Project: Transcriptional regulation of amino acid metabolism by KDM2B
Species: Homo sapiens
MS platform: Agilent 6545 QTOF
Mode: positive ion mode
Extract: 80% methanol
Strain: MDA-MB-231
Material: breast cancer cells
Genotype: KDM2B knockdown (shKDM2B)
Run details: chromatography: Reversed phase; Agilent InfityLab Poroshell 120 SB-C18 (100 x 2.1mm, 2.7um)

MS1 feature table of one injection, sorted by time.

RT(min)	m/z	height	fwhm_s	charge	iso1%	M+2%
16.31	247.2259	2.1e5	3	-	-	-
16.31	386.1508	1.8e5	4	-	-	-
16.31	317.2875	1.8e5	6	-	-	-
16.31	356.3146	1.6e5	5	-	-	-
16.31	264.2523	1.6e5	4	-	-	-
16.32	287.2207	9.9e5	5	-	-	-
16.32	111.1167	7.7e5	4	-	-	-
16.32	369.1245	4.3e5	4	1	21	-
16.35	468.3074	2.6e5	4	1	23	-
16.36	459.3939	1.8e5	4	1	46	-
16.37	353.3510	4.7e5	18	1	26	-
16.37	127.0724	2.1e5	237	-	-	-
16.37	390.2845	1.7e5	9	-	-	-
16.37	293.1737	1.7e5	6	-	-	-
16.38	214.2159	7.2e5	4	1	18	-
16.38	307.1894	3.1e5	15	-	-	-
16.38	308.2788	2.5e5	4	-	-	-
16.41	276.2162	2.3e5	5	-	-	-
16.42	90.0916	1.7e5	33	-	-	-
16.42	356.2778	1.4e5	5	-	-	-
16.43	133.0792	9.6e5	6	-	-	-
16.43	384.3456	5.2e5	16	-	-	-
16.43	352.3045	4.7e5	4	-	-	-
16.43	317.2105	1.5e5	3	-	-	-
16.44	255.2313	1.3e6	4	-	-	-
16.44	290.2676	6.1e5	4	-	-	-
16.44	117.0910	2.5e5	22	-	-	-
16.44	376.3412	1.8e5	18	-	-	-
16.45	403.2311	3.7e5	4	-	-	-
16.46	297.2412	7.1e5	22	-	-	-
16.46	258.2420	5.3e5	6	1	16	-
16.46	314.2682	4.2e5	5	-	-	-
16.46	311.2571	2.9e5	6	-	-	-
16.46	342.2994	1.8e5	5	-	-	-
16.48	358.2939	1.6e5	6	-	-	-
16.49	253.2153	1.3e6	5	1	17	-
16.49	235.2047	8.4e5	4	1	14	-
16.49	396.3304	6.1e5	5	1	23	-
16.49	307.2007	1.9e5	27	-	-	-
16.50	309.3257	3.3e5	4	-	-	-
16.50	293.2080	3.1e5	4	-	-	-
16.50	359.3142	2.4e5	11	-	-	-
16.50	547.3978	2.4e5	49	-	-	-
16.50	256.2263	2.2e5	11	-	-	-
16.50	334.3094	1.7e5	29	-	-	-
16.50	217.1943	1.6e5	3	-	-	-
16.50	485.1231	1.5e5	4	-	-	-
16.51	302.2679	7.5e5	6	1	17	-
16.51	257.2103	4.6e5	5	-	-	-
16.51	564.4284	3.0e5	37	1	39	-
16.51	385.3493	2.0e5	24	-	-	-
16.52	316.2833	1.4e6	6	1	22	-
16.52	263.2357	4.4e5	5	1	19	-
16.52	329.2673	2.2e5	4	-	-	-
16.52	344.3148	2.1e5	7	-	-	-
16.53	372.3458	3.8e5	4	-	-	-
16.53	301.2151	2.0e5	4	-	-	-
16.53	320.2425	1.7e5	5	-	-	-
16.53	321.2389	1.6e5	5	-	-	-
16.53	227.2110	1.5e5	7	-	-	-
16.56	484.3841	5.7e5	4	1	27	-
16.56	488.3566	1.5e5	5	-	-	-
16.57	111.0804	1.8e5	152	-	-	-
16.58	528.4103	4.0e5	5	1	34	-
16.58	237.2205	2.6e5	5	-	-	-
16.58	468.3071	2.1e5	4	1	30	-
16.59	290.2677	4.6e5	5	-	-	-
16.59	269.2466	3.6e5	24	-	-	-
16.59	459.4147	3.0e5	9	-	-	-
16.59	173.1319	2.9e5	11	-	-	-
16.59	339.2058	2.8e5	5	1	25	-
16.59	181.1583	1.9e5	13	-	-	-
16.60	242.2109	8.6e5	15	-	-	-
16.60	226.1791	8.4e5	12	-	-	-
16.60	209.1527	5.2e5	11	1	13	-
16.60	505.1443	4.4e5	6	1	40	-
16.60	386.3255	2.9e5	13	-	-	-
16.60	191.1420	1.9e5	6	-	-	-
16.60	293.1737	1.6e5	10	-	-	-
16.62	193.1582	2.1e5	13	-	-	-
16.63	243.1945	6.0e5	11	-	-	-
16.63	358.3664	4.0e5	4	-	-	-
16.63	198.1848	3.8e5	11	-	-	-
16.63	328.2141	3.7e5	5	-	-	-
16.63	572.4354	3.2e5	4	1	31	-
16.63	171.9890	2.7e5	198	-	-	-
16.63	408.3074	1.5e5	8	-	-	-
16.63	167.1063	1.4e5	110	-	-	-
16.63	121.1010	1.4e5	119	-	-	-
16.64	259.1897	2.8e5	9	-	-	-
16.64	117.1022	2.3e5	8	-	-	-
16.64	227.1997	2.3e5	11	-	-	-
16.64	211.1688	2.3e5	18	-	-	-
16.64	616.4629	2.0e5	4	1	44	-
16.64	315.1734	1.6e5	4	-	-	-
16.65	390.2844	1.1e6	4	-	-	-
16.65	329.2100	2.7e5	4	-	-	-
16.65	312.3614	2.0e5	3	-	-	-
16.65	660.4879	1.6e5	5	1	32	-
16.66	221.1892	2.3e5	22	-	-	-
16.69	325.3203	4.2e5	4	1	24	-
16.69	327.2629	2.0e5	3	-	-	-
16.70	298.3462	1.9e5	3	-	-	-
16.70	362.2896	1.6e5	8	-	-	-
16.70	494.3225	1.5e5	10	1	31	-
16.71	312.3248	1.5e5	17	-	-	-
16.72	319.1556	1.5e5	3	-	-	-
16.73	288.2523	1.2e6	5	1	19	-
16.73	253.2155	9.2e5	5	1	18	-
16.73	225.2207	5.0e5	5	-	-	-
16.73	293.2081	2.7e5	3	-	-	-
16.73	371.1001	2.5e5	64	-	-	-
16.73	399.3465	1.7e5	27	-	-	-
16.73	342.2997	1.6e5	5	-	-	-
16.74	316.2832	1.1e6	6	-	-	-
16.74	396.2405	9.1e5	4	1	22	-
16.74	314.2681	6.0e5	4	-	-	-
16.74	367.3669	3.9e5	14	1	29	-
16.74	379.2143	1.7e5	4	-	-	-
16.76	425.3804	1.7e5	37	-	-	-
16.77	255.2313	1.1e6	4	1	19	-
16.77	327.3359	4.6e5	4	-	-	-
16.77	370.3300	1.9e5	12	-	-	-
16.77	163.1325	1.8e5	77	-	-	-
16.77	350.2890	1.5e5	5	-	-	-
16.77	273.2419	1.5e5	3	-	-	-
16.78	223.2051	3.4e5	6	1	18	-
16.78	317.2671	2.4e5	3	-	-	-
16.78	324.2892	1.5e5	10	-	-	-
16.79	310.9135	2.2e5	135	-	-	-
16.79	716.4357	1.5e5	8	-	-	-
16.80	272.2573	4.0e5	5	-	-	-
16.80	298.2731	2.4e5	5	-	-	-
16.81	361.3124	1.7e5	20	-	-	-
16.83	339.2056	6.2e5	5	1	26	-
16.85	293.1739	1.6e5	13	-	-	-
16.86	383.1389	1.1e6	4	1	25	-
16.86	372.3457	6.4e5	6	1	27	-
16.86	400.1667	4.1e5	4	-	-	-
16.86	428.1979	2.7e5	4	-	-	-
16.86	330.2628	2.3e5	15	-	-	-
16.86	351.3250	1.4e5	7	-	-	-
16.87	400.3780	2.7e5	4	-	-	-
16.87	480.1557	2.3e5	6	1	37	-
16.88	281.2581	1.3e6	11	1	18	-
16.90	123.0550	3.8e5	15	-	-	-
16.90	261.2415	1.8e5	4	-	-	-
16.90	374.3436	1.6e5	13	-	-	-
16.90	278.2679	1.6e5	3	-	-	-
16.90	494.3223	1.5e5	8	1	50	-
16.92	353.3510	1.3e6	9	1	24	-
16.92	388.3919	1.2e6	4	1	33	-
16.92	410.3886	1.5e5	42	-	-	-
16.93	372.2400	2.6e5	4	-	-	-
16.93	398.3738	1.5e5	12	-	-	-
16.94	183.1009	1.9e5	199	-	-	-
16.94	426.4114	1.9e5	12	-	-	-
16.94	174.9877	1.8e5	14	-	-	-
16.94	322.2949	1.6e5	3	-	-	-
16.95	326.2685	6.0e5	7	-	-	-
16.97	438.2661	4.4e5	12	1	31	20
16.97	502.2922	3.4e5	3	1	20	-
16.97	397.4139	2.6e5	12	-	-	-
16.97	420.1533	1.8e5	57	-	-	-
16.98	311.2936	6.9e5	4	-	-	-
16.98	366.3209	6.4e5	4	-	-	-
16.98	636.5922	6.0e5	6	1	46	-
16.98	321.2394	5.9e5	4	-	-	-
16.98	425.4086	4.9e5	12	-	-	-
16.98	302.2679	4.4e5	6	-	-	-
16.98	458.3263	3.5e5	3	1	27	-
16.98	395.3985	2.7e5	17	1	31	-
16.98	343.2822	1.8e5	5	-	-	-
16.99	416.3908	5.5e5	43	1	33	-
16.99	381.3826	4.8e5	6	1	25	-
16.99	328.3199	4.8e5	6	1	25	-
16.99	369.3826	4.8e5	13	-	-	-
16.99	532.4388	3.2e5	50	-	-	-
16.99	278.8875	1.7e5	115	-	-	-
17.00	285.2412	8.3e5	7	1	19	-
17.00	321.3147	4.9e5	14	-	-	-
17.00	265.2517	3.2e5	13	-	-	-
17.00	544.3385	1.9e5	4	-	-	-
17.00	458.4385	1.8e5	20	-	-	-
17.01	253.2153	1.1e6	4	1	16	-
17.01	410.3469	7.2e5	4	-	-	-
17.01	324.2516	3.9e5	4	-	-	-
17.01	414.4106	2.4e5	17	-	-	-
17.01	323.2551	2.2e5	10	-	-	-
17.02	272.2573	4.2e5	6	-	-	-
17.02	370.2943	4.0e5	6	-	-	-
17.02	293.2080	3.5e5	3	-	-	-
17.02	438.4119	3.5e5	27	-	-	-
17.03	454.3736	7.0e5	3	-	-	-
17.03	298.2732	4.4e5	5	-	-	-
17.06	330.2083	9.3e5	10	-	-	-
17.06	498.3993	6.0e5	5	1	26	-
17.06	700.5037	3.2e5	3	1	50	-
17.06	346.3307	1.8e5	12	-	-	-
17.06	385.1528	1.5e5	3	-	-	-
